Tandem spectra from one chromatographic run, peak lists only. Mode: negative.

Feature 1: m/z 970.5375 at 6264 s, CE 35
957.644 6
954.861 43
954.030 100
937.491 8
932.979 20
926.361 9
918.416 4
910.271 22
832.410 12
808.820 18
801.205 3
777.914 3
720.974 42
670.793 4
631.380 7
627.454 11
479.772 14
465.539 10

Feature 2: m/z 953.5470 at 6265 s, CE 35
937.422 6
935.911 4
922.887 5
912.909 3
907.321 100
906.708 22
887.004 2
749.576 4
675.730 3
675.001 7
657.252 5
647.264 8
638.779 2
629.196 18
415.240 3
379.090 6

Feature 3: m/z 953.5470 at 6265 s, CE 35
907.270 100
906.613 6
675.307 3
657.192 9
629.258 7
379.206 2

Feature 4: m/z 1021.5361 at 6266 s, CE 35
1004.155 84
986.437 25
978.582 37
961.633 100
922.453 19
865.542 27
759.638 35
675.971 24
664.050 31
579.539 36
554.592 22
381.335 13

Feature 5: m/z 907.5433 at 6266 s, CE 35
890.275 12
872.686 10
861.860 6
852.768 5
846.863 6
845.132 6
820.697 9
787.826 18
781.855 6
774.158 7
760.122 8
738.634 7
732.111 16
695.441 7
687.619 11
675.239 28
658.224 65
657.149 100
648.469 11
647.379 17
630.151 31
629.211 40
622.726 14
605.479 9
560.556 10
542.231 5
509.279 19
424.685 6
397.261 72
380.244 6
379.127 56
361.068 5
300.832 8
288.228 8
277.245 23
258.871 8

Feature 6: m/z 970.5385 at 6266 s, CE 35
956.402 20
955.203 38
954.264 93
944.461 52
942.700 11
936.690 92
934.763 25
928.926 10
927.889 5
926.251 23
925.451 100
918.128 33
912.423 22
897.617 96
895.117 28
885.975 17
863.534 51
855.110 56
742.464 24
731.800 24
686.401 36
638.796 17
634.171 19
605.341 14
468.228 16

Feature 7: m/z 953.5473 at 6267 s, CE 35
934.699 3
933.218 3
917.591 3
907.317 100
903.201 3
879.728 10
849.284 3
819.789 4
808.484 3
793.252 6
779.528 12
774.065 3
760.011 3
742.023 4
706.641 4
700.523 5
697.552 6
678.739 2
675.026 8
657.322 15
647.404 9
629.617 3
628.993 2
603.370 2
597.557 6
553.479 3
534.386 6
510.248 5
509.222 3
445.288 5
430.014 4
427.356 3
379.152 6
369.455 2

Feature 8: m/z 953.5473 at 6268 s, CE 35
907.236 100
675.331 2
657.269 9
629.202 7
379.268 3

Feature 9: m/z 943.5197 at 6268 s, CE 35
926.521 4
925.589 8
924.614 13
907.249 33
675.264 31
657.150 44
647.211 18
629.150 31
481.469 2
415.330 30
397.191 100
379.206 60
361.312 4
305.170 4
300.997 2
277.322 36

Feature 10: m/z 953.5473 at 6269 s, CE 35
939.103 5
938.302 15
937.162 42
923.780 9
918.995 26
911.615 52
909.396 100
906.851 6
892.642 7
883.425 6
868.249 4
864.450 6
813.625 8
731.797 31
713.219 3
699.965 19
679.707 56
676.827 8
652.475 23
631.342 15
617.536 8
607.628 38
589.467 25
373.375 11
351.657 26
329.030 17

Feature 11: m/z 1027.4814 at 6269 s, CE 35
1011.417 12
1009.864 83
1008.972 74
994.418 14
977.824 41
926.158 21
882.302 8
857.678 21
828.925 38
777.078 13
747.702 19
737.572 9
733.619 100
608.552 12
460.246 44

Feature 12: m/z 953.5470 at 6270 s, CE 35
936.659 5
935.860 10
934.928 5
913.103 3
909.970 4
907.328 100
837.075 2
832.488 3
712.211 5
697.046 6
675.221 6
657.414 17
647.423 4
629.367 6
616.699 3
593.638 3
551.498 3
397.221 6
341.116 3

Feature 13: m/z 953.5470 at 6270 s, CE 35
907.246 100
699.737 2
675.283 3
657.216 10
647.072 2
629.261 10
379.250 2

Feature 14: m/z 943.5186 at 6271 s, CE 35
925.586 15
924.429 12
907.314 25
900.725 4
675.195 34
657.254 44
647.347 18
629.182 29
519.246 2
415.342 19
397.172 100
379.255 65
361.281 3
343.308 2
305.026 11
287.221 2
277.326 21

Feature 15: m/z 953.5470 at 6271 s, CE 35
939.343 28
938.693 64
937.236 67
918.742 30
911.834 17
909.887 10
908.634 11
901.783 8
881.496 9
870.154 24
857.730 10
835.847 24
830.781 14
829.341 10
818.038 13
755.691 16
700.563 100
659.590 22
656.785 16
605.752 27
565.909 12
439.313 32
411.423 35

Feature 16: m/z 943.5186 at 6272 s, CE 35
927.034 3
926.404 4
925.595 7
908.393 15
907.311 44
906.635 2
676.181 6
675.165 38
658.339 5
657.292 51
648.058 2
647.300 19
629.132 40
415.272 18
398.201 6
397.163 100
380.186 5
379.152 83
361.200 2
323.253 2
318.990 2
305.253 3
287.119 8

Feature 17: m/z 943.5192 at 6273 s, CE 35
925.561 7
924.664 16
907.371 26
906.658 4
899.984 3
870.663 5
868.847 3
853.657 2
792.114 3
675.208 35
657.259 37
647.200 23
629.305 34
613.237 3
415.203 17
397.216 100
379.746 3
379.138 53
305.130 4
287.089 4

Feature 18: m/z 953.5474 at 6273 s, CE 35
939.224 68
938.418 42
937.470 55
923.837 7
917.310 15
911.646 19
909.485 27
908.652 23
907.528 38
897.506 32
894.288 97
887.720 20
871.264 12
866.565 19
857.204 18
851.367 13
847.318 35
844.814 36
809.513 100
803.906 10
791.649 15
761.088 21
753.445 8
728.777 16
701.383 69
700.659 43
697.471 6
693.492 16
671.517 30
659.399 12
657.627 20
599.488 15
527.349 6
461.194 14
391.196 14
350.955 6

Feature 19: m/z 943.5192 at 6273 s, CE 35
926.507 8
925.434 9
908.119 15
907.214 49
676.226 6
675.330 34
658.216 14
657.302 43
656.614 12
648.331 4
647.256 22
630.297 14
629.128 38
537.493 2
416.296 3
415.313 22
398.305 8
397.210 100
380.244 4
379.220 73
305.189 7
300.871 5
286.889 4
277.252 43

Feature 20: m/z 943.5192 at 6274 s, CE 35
927.368 4
926.618 12
909.194 7
908.280 36
907.079 14
901.062 5
891.621 3
883.956 2
880.944 100
844.389 3
676.354 13
675.324 14
659.232 5
658.232 30
657.182 34
648.275 7
647.400 7
631.010 3
630.258 7
628.990 24
619.550 3
549.399 2
547.230 2
466.827 2
416.101 6
415.153 23
399.094 6
398.265 25
397.195 86
380.199 20
379.184 52
305.119 8
287.055 7
278.192 8
277.333 34

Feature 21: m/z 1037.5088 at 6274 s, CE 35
1019.159 58
971.814 19
928.773 44
865.385 23
857.775 50
805.613 12
795.534 100
758.379 19
722.683 24

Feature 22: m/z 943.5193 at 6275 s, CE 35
927.664 3
926.502 7
925.686 10
908.289 16
907.296 62
857.840 2
851.462 2
734.883 3
676.352 3
675.313 35
658.157 14
657.297 40
648.065 4
647.305 17
630.184 10
629.119 50
565.276 5
415.279 17
398.299 16
397.181 100
380.257 13
379.111 71
361.416 5
351.387 2
323.216 5
305.186 8
287.222 5
277.348 35
269.270 3

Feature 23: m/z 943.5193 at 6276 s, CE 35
927.651 5
926.548 4
909.296 3
908.273 16
907.461 5
901.672 6
886.511 2
885.133 3
881.001 100
851.779 3
749.495 5
692.719 4
677.470 2
676.274 9
675.303 10
659.370 3
658.430 13
657.230 19
648.310 3
647.277 5
630.205 5
629.232 17
547.958 2
415.334 9
398.166 18
397.222 46
381.158 4
380.376 7
379.103 30
357.426 4
305.040 6
287.151 2
277.233 12

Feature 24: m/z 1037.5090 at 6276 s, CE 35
1001.829 100
999.524 22
992.704 43
978.807 19
958.284 18
943.070 15
933.154 70
890.056 21
784.455 19
737.763 43
665.495 20
648.557 55
576.687 24
524.894 18
519.497 6
465.450 42
344.305 10
323.356 81

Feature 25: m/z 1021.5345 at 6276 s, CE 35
1003.989 71
1003.189 100
977.918 49
976.626 36
811.704 15
692.679 37
578.582 39
549.625 25

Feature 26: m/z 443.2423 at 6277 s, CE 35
425.411 65
424.664 17
415.067 9
413.337 13
407.261 100
405.392 5
401.127 13
399.379 79
398.221 10
397.252 10
395.432 4
389.178 14
375.117 6
371.414 31
367.258 17
366.370 7
359.382 6
357.240 2
353.304 21
351.223 10
337.308 3
335.307 4
319.395 13
303.276 5
300.230 4
278.869 5
268.891 4
249.204 8
240.107 3
231.262 8
221.040 2
211.255 6
129.043 7

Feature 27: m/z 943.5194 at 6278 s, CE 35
927.375 3
926.516 3
925.205 3
909.307 6
908.451 8
907.184 6
900.771 4
881.026 100
873.339 2
676.239 9
675.160 3
658.028 5
657.200 17
647.106 4
630.274 5
629.223 7
481.335 2
415.258 4
398.303 6
397.204 29
380.107 6
379.115 20
361.286 2
278.081 3
277.175 8

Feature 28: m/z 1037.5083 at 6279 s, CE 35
1019.309 34
1018.071 29
1002.070 60
998.736 47
996.139 14
993.963 22
991.258 32
982.938 42
975.366 81
966.375 93
923.882 72
898.518 27
889.065 40
869.913 81
855.748 76
725.372 65
680.629 100
651.560 42

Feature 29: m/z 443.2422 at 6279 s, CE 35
427.420 4
425.300 75
414.762 40
407.368 100
399.328 68
398.069 42
396.705 10
389.452 18
385.307 3
381.201 24
369.284 16
367.445 8
357.323 12
354.411 3
353.428 15
351.376 8
348.382 19
335.186 3
329.402 10
325.673 3
321.356 4
318.173 4
317.277 3
315.057 9
309.159 3
293.035 4
282.314 8
274.855 6
242.288 3
241.126 7
229.189 10
216.902 3
178.927 5
175.071 9
171.178 15
159.013 9

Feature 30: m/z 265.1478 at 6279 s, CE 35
96.906 100

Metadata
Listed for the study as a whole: Petroselinum crispum, blank sample
Mass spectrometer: LTQ-FT (Thermo Fisher Scientific)
This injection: tissue: shoot; treatment: cultivation shelf grown, 15N labeled; cultivar: Paramount; organism: Petroselinum crispum
Dataset: LC-MS analysis of parsley
